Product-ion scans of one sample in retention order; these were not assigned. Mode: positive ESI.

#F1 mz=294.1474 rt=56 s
strong (>30%): 84.061 212.116 230.128 258.125
medium (5-30%): 86.077 87.012 88.020 97.010 112.022 127.021 128.090 129.086 132.086 136.059 143.042 144.087 161.054 168.087 202.058 210.101 231.132 276.134

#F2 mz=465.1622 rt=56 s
strong (>30%): 127.070 134.029 175.077 245.067
medium (5-30%): 82.046 84.025 88.020 102.036 104.035 128.073 145.082 148.045 155.067 171.063 187.094 189.075 203.074 217.071 227.055 233.085 251.131 263.079

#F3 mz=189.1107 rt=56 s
strong (>30%): 86.077
medium (5-30%): 84.062 87.080 95.045 103.036 110.053 120.062 129.089
weak (<5%): 81.014 82.046 84.939 93.026 94.046 100.058 107.053 118.925 122.052 129.996 130.068 156.057 168.060 174.119

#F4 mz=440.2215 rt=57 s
strong (>30%): 255.135 440.222
medium (5-30%): 110.053 112.070 115.070 127.068 129.086 136.059 140.065 158.078 175.106 237.127 256.139 272.164 312.156 380.190 423.195
weak (<5%): 84.062 155.068 195.098 212.126 213.113

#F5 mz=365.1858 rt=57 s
strong (>30%): 86.077 110.053 164.093 166.047 212.117 230.128 281.141 329.162
medium (5-30%): 84.062 128.089 129.085 144.051 156.064 168.053 168.087 178.120 194.105 196.124 216.075 234.112 235.108 251.141

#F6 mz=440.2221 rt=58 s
strong (>30%): 255.135 440.221
medium (5-30%): 112.070 116.054 140.066 158.079 175.106 212.127 256.138 312.160 398.196 423.194
weak (<5%): 114.083 115.068 127.070 136.059 155.068 179.067 213.112 237.122 283.090 380.192

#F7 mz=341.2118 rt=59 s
strong (>30%): 84.025 84.061 86.077 110.054 129.086 136.048 147.097 244.154
medium (5-30%): 98.041 127.069 130.069 155.065 157.117 166.046 169.093 169.118 175.102 195.070 227.104 228.107 245.159 341.212

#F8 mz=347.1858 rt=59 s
strong (>30%): 86.077 217.071
medium (5-30%): 84.025 84.062 87.036 87.081 102.037 110.054 129.049 130.034 136.048 154.035 164.093 171.136 175.058 183.100 187.132 200.043 212.115 216.089 230.128 235.083

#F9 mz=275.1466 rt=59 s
strong (>30%): 86.077 119.032 129.085 136.060 187.094
medium (5-30%): 84.025 84.063 91.035 112.069 120.066 130.034 137.065 147.030 148.043 157.092 173.115 175.103 188.100 199.095 241.117 255.127 258.148

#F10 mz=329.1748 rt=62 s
strong (>30%): 127.070 155.067
medium (5-30%): 84.024 84.061 85.066 86.041 86.077 102.037 110.052 112.070 113.053 128.053 129.084 136.057 143.064 156.069 169.119 175.106
weak (<5%): 116.053 161.063 195.027 197.117

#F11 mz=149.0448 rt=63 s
strong (>30%): 103.036
medium (5-30%): 77.019 79.035 84.023 91.036 93.052 95.030 104.038 105.029 121.068
weak (<5%): 84.063 86.000 92.037 102.004 102.028 106.032 107.031 109.990 110.054 120.061 121.048 122.043

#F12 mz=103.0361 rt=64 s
strong (>30%): 77.018 103.036
medium (5-30%): 78.022 95.030
weak (<5%): 81.013 96.034

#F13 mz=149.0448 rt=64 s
strong (>30%): 77.018 103.036
medium (5-30%): 79.035 91.035 93.051 95.030 104.040 105.027 107.031
weak (<5%): 81.012 92.039 110.041 115.014 120.067 131.032

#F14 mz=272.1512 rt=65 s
strong (>30%): 127.070 215.128
medium (5-30%): 84.027 84.061 86.077 110.055 120.066 129.086 140.055 155.067 167.075 181.082 214.115
weak (<5%): 91.033 112.072 130.036 136.061 156.059 183.048 209.117 238.131 270.302

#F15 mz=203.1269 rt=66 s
strong (>30%): 86.078 132.087
medium (5-30%): 84.062 87.081 95.041 101.017 103.038 112.094 125.053 129.076 129.941 130.047 136.082 147.048 159.079
weak (<5%): 83.039 120.061 146.048 165.005 176.081 177.009 188.990

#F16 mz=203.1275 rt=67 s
strong (>30%): 84.060 86.076 132.087
medium (5-30%): 85.924 87.078 91.036 97.060 98.959 98.983 110.051 111.076 113.056 120.064 123.074 126.078 135.050 144.050 148.060 158.078 166.080 175.104 188.106

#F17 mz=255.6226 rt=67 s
strong (>30%): 86.078 110.053 129.088 167.104 195.100
medium (5-30%): 84.025 84.062 116.054 120.068 125.053 147.096 155.066 156.063 161.057 168.054 169.120 194.119 196.103 197.115 235.106 239.137 251.135

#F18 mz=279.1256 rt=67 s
strong (>30%): 86.076 120.064
medium (5-30%): 84.027 84.061 86.041 103.038 110.054 114.043 129.050 129.087 130.068 139.074 143.069 143.102 146.042 156.063 171.065 175.104 218.140 220.093 242.098 279.126

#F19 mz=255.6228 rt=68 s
strong (>30%): 110.054 195.102
medium (5-30%): 84.061 86.074 98.040 111.057 116.052 120.063 125.036 127.069 139.071 143.102 161.051 166.047 167.104 194.114 196.102 197.150 206.076 234.111 235.113 251.138

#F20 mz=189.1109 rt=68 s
strong (>30%): 86.076
medium (5-30%): 84.061 110.049 120.064 129.088 143.102
weak (<5%): 87.080 88.085 89.922 90.929 115.038 122.054 131.044 132.086 140.068 141.086 145.072 153.939 162.072 171.058 172.025 174.990

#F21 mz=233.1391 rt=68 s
strong (>30%): 84.060 86.077
medium (5-30%): 81.028 84.024 91.034 110.054 132.086 141.995 142.109 143.099 156.109 158.044 158.076 169.119 181.102 184.070 187.130 202.032
weak (<5%): 105.026 113.100 129.086 156.076

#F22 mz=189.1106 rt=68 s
strong (>30%): 86.077
medium (5-30%): 84.061 87.082 93.025 120.068 132.085
weak (<5%): 97.951 98.937 103.036 106.976 123.990 127.073 130.876 131.042 134.068 136.938 138.046 157.127 162.087 163.041 170.979 182.130

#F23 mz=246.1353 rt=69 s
strong (>30%): 110.005 113.090 141.087 166.072
medium (5-30%): 84.025 84.061 85.020 86.076 87.037 98.006 110.055 124.026 124.062 132.086 133.016 142.092 143.100 155.101 181.082 183.100 187.096 212.080

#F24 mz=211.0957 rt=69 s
strong (>30%): 86.040 98.042 114.037 211.095
medium (5-30%): 84.023 84.063 84.939 86.076 94.030 103.035 110.054 120.064 125.055 126.070 141.088 146.044 154.082 163.064 168.959 180.952 181.089 209.121

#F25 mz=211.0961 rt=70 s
strong (>30%): 98.042 114.037 211.095
medium (5-30%): 77.017 84.028 84.061 84.939 86.040 86.076 87.038 99.044 103.038 110.008 110.054 112.068 114.072 118.042 120.063 129.083 136.029 167.105 209.117

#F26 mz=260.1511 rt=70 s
strong (>30%): 86.077 143.103
medium (5-30%): 75.035 84.061 110.050 129.086
weak (<5%): 84.025 85.064 87.081 90.033 107.031 111.057 113.054 127.077 132.085 135.049 136.061 153.051 197.120 205.087 207.028 226.145

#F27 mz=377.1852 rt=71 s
strong (>30%): 150.076 216.112
medium (5-30%): 84.027 84.062 86.076 112.068 114.073 116.054 120.061 136.046 166.074 182.101 198.100 199.106 201.115 215.127 217.112 242.092 293.140 295.158 297.136 341.165

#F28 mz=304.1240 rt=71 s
strong (>30%): 84.060 86.077 127.070 152.042 155.067 187.133 247.101
medium (5-30%): 84.024 110.054 112.066 129.085 130.063 133.014 136.046 141.089 143.105 157.120 158.075 201.114 215.073 241.088 244.132

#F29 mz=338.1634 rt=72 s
strong (>30%): 84.025 84.061 102.036 130.034 148.046 241.119 286.142
medium (5-30%): 86.078 110.054 112.071 129.087 136.058 157.095 169.083 227.093 241.067 244.160 251.144 258.147 259.083 269.114 287.146

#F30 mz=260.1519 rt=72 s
strong (>30%): 84.024 86.077 143.102
medium (5-30%): 75.036 84.060 87.081 110.055 112.070 129.049 129.086 132.086 136.059 197.114 203.123 244.156
weak (<5%): 90.035 102.037 130.074 144.109 155.066 169.114 240.131

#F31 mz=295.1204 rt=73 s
strong (>30%): 120.063
medium (5-30%): 84.025 84.061 84.941 86.041 86.077 103.036 110.052 121.070 129.084 130.036 136.049 169.088 271.052 289.063
weak (<5%): 127.068 146.011 148.042 166.058 171.062 175.108 227.079

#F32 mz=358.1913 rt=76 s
strong (>30%): 84.025 84.061 86.041 86.077 129.088 143.102 183.138 189.073 261.136
medium (5-30%): 110.054 113.090 130.034 132.085 136.060 141.087 148.044 169.120 186.118 189.113 210.078 215.128 243.124

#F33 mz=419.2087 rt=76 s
strong (>30%): 84.025 84.059 86.077 110.053 115.070 129.088 187.096 203.092 215.090 225.075 241.141
medium (5-30%): 126.071 127.072 130.034 131.064 132.088 141.089 148.050 169.085 197.113 205.106 239.124

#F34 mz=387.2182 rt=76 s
strong (>30%): 86.077 173.115 187.094
medium (5-30%): 84.024 84.060 86.040 101.052 102.037 110.055 127.069 128.092 129.085 130.033 130.090 140.068 148.047 171.066 175.103 188.100 197.091 197.116 215.126

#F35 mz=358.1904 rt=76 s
strong (>30%): 86.077 183.137 189.072
medium (5-30%): 84.024 84.061 86.039 87.079 102.037 110.055 112.059 130.031 132.087 143.101 148.046 156.064 171.063 181.081 189.111 215.126 227.096 260.191 261.133

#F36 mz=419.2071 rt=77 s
strong (>30%): 84.025 84.061 102.037 129.085 187.094 221.121 225.077 384.197
medium (5-30%): 86.077 101.052 126.075 127.071 130.038 164.093 195.143 211.096 215.094 215.130 228.126 241.142 247.101 255.096

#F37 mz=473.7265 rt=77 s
strong (>30%): 84.061 86.039 86.076 129.086 143.102 152.043 157.120 177.075 185.119 186.112 244.120 245.067 388.664
medium (5-30%): 129.050 185.153 187.093 225.110 244.082 245.116 299.127 342.147 414.193

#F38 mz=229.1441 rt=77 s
strong (>30%): 84.025 84.061 86.077 182.015
medium (5-30%): 98.965 110.005 110.053 111.056 114.054 116.055 120.064 125.053 129.086 135.930 135.996 152.055 163.924 167.044 169.082 178.047 183.019 229.144

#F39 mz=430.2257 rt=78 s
strong (>30%): 86.076 129.085 147.063 171.063
medium (5-30%): 84.024 84.062 86.041 110.052 130.032 133.046 143.066 157.082 171.137 185.079 187.096 225.144 230.100 236.093 240.126 242.176 274.132 430.228

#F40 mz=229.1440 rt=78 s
strong (>30%): 84.024 86.078 110.054 116.054
medium (5-30%): 82.045 84.062 84.991 93.027 95.041 102.949 128.056 128.938 132.085 134.054 139.988 166.049 175.104 181.086 182.014 203.100 211.131 229.144

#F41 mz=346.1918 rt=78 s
strong (>30%): 86.076 102.036 116.053 201.110 227.093
medium (5-30%): 84.025 84.061 110.053 117.057 120.063 129.086 136.064 143.102 155.068 156.086 183.101 185.151 187.096 202.118 213.146 229.106 233.106

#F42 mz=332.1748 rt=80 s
strong (>30%): 86.078 90.036 201.074 215.128
medium (5-30%): 84.024 84.061 86.041 91.039 102.037 110.053 122.043 129.084 132.085 155.069 157.044 173.115 183.136 187.133 188.057 197.116 200.087 216.128

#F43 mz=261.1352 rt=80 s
strong (>30%): 84.025 86.077 132.086
medium (5-30%): 84.061 85.010 87.080 102.036 110.057 120.062 129.050 129.087 130.069 133.088 143.102 147.099 157.118 187.055 197.116 244.153
weak (<5%): 85.027 136.059 243.122

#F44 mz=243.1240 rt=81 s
strong (>30%): 84.061 86.077 113.089 141.087 152.129 197.152 225.148
medium (5-30%): 84.025 85.020 96.062 110.050 112.058 113.017 114.024 114.073 114.093 129.085 132.085 169.084 170.088 180.123 226.151

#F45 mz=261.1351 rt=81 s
strong (>30%): 84.024 86.077
medium (5-30%): 84.062 85.009 102.037 110.055 113.053 129.049 129.087 132.087 143.101 147.099 197.116 243.124
weak (<5%): 103.040 112.069 141.049 157.093 157.118 158.014 198.122 235.108

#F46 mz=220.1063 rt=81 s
strong (>30%): 86.076 103.036 120.065 158.045
medium (5-30%): 83.040 87.081 90.037 97.057 98.005 110.053 112.075 124.059 131.053 132.028 136.021 136.062 138.039 142.068 157.062 169.125 176.072 212.111

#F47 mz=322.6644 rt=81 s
strong (>30%): 86.040 86.077 143.103 175.107
medium (5-30%): 87.081 110.052 112.070 116.053 129.085 143.066 144.069 144.106 158.076 159.064 171.064 171.101 173.114 209.085 215.102 238.107 300.112 305.154

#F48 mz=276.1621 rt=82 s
strong (>30%): 84.061 91.035 120.064 175.074 231.138 259.135
medium (5-30%): 86.041 86.077 92.038 93.027 103.034 108.034 110.053 112.058 113.018 116.057 121.066 129.085 130.053 147.094 156.064 186.117

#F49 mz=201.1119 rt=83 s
strong (>30%): 86.077
medium (5-30%): 84.059 85.064 98.006 99.076 100.006 103.037 112.060 113.946 114.078 118.021 128.096 129.934 130.080 130.916 140.943 144.068 146.944 154.016 172.941 175.102 194.903

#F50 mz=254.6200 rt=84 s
strong (>30%): 84.024 84.061 110.054
medium (5-30%): 86.076 91.035 95.041 97.055 112.069 116.067 120.064 125.055 129.086 136.061 140.072 156.064 167.103 195.101 211.106 227.106 233.099 234.110 239.090

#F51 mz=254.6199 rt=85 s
strong (>30%): 84.024 110.054 129.087
medium (5-30%): 84.061 86.041 86.076 94.031 101.051 111.060 115.066 134.054 136.061 141.050 143.104 156.059 165.041 166.050 195.101 209.091 224.110 227.100 240.129

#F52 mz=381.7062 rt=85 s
strong (>30%): 129.087 136.060
medium (5-30%): 84.061 86.076 101.052 110.052 119.033 137.064 143.103 156.065 181.084 197.114 215.132 239.141 240.122 244.154 257.111 259.089 275.092 297.147 351.161 379.198

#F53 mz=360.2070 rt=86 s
strong (>30%): 86.039 86.077 129.085 189.076
medium (5-30%): 84.025 84.062 88.021 110.054 130.035 148.046 175.108 183.099 183.136 184.137 185.043 185.150 188.061 195.075 240.131 244.131 247.116 280.129

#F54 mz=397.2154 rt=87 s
strong (>30%): 86.077 110.054 127.070 136.060
medium (5-30%): 84.025 88.018 129.053 129.081 140.063 143.102 155.068 156.056 171.062 182.065 184.168 222.130 223.139 225.122 227.104 268.165 290.156 311.155

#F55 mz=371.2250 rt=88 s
strong (>30%): 84.025 84.061 86.077 129.087 130.069 197.116
medium (5-30%): 86.042 110.052 120.063 127.070 129.050 140.064 147.096 155.066 163.086 169.087 173.079 181.058 183.102 198.077 235.106 371.224

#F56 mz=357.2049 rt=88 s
strong (>30%): 84.060 86.076 129.086 244.118
medium (5-30%): 84.025 102.037 130.034 141.051 141.087 147.060 148.043 156.062 183.138 185.040 185.152 187.094 189.075 240.124 247.124 250.039 253.089 256.124

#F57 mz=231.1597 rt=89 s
strong (>30%): 85.008 86.077
medium (5-30%): 84.062 126.038
weak (<5%): 87.011 87.078 96.027 103.037 110.053 115.066 117.039 128.005 129.087 130.078 139.070 144.086 154.996 156.033 167.006 170.000 184.027 223.123

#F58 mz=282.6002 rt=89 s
strong (>30%): 136.060
medium (5-30%): 83.039 84.024 91.035 110.054 119.034 120.036 120.065 121.059 126.058 137.065 141.049 143.102 147.099 165.005 165.044 195.106 203.013 248.113 266.130
weak (<5%): 84.059 105.051

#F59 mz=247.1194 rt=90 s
strong (>30%): 86.077 132.086
medium (5-30%): 87.034 88.021 88.040 104.034 110.054 116.055 120.063 133.046 143.102 155.107 156.062 170.043 201.106
weak (<5%): 84.021 84.057 87.082 125.035 136.059 139.990 175.101

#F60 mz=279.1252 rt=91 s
strong (>30%): 136.060
medium (5-30%): 91.036 112.003 116.053 119.031 137.064 158.011
weak (<5%): 84.061 86.077 117.057 120.038 120.062 129.086 130.016 147.030

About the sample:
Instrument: maXis
Sample: strain: Mobiluncus mulieris UPII 28_I; run type: medium control; time: 72 h anaerobic incubation; medium: reinforced clostridial medium with bile salts; method: polar C18 reverse phase, positive ESI, maXis Q-ToF; extract: methanol
Project: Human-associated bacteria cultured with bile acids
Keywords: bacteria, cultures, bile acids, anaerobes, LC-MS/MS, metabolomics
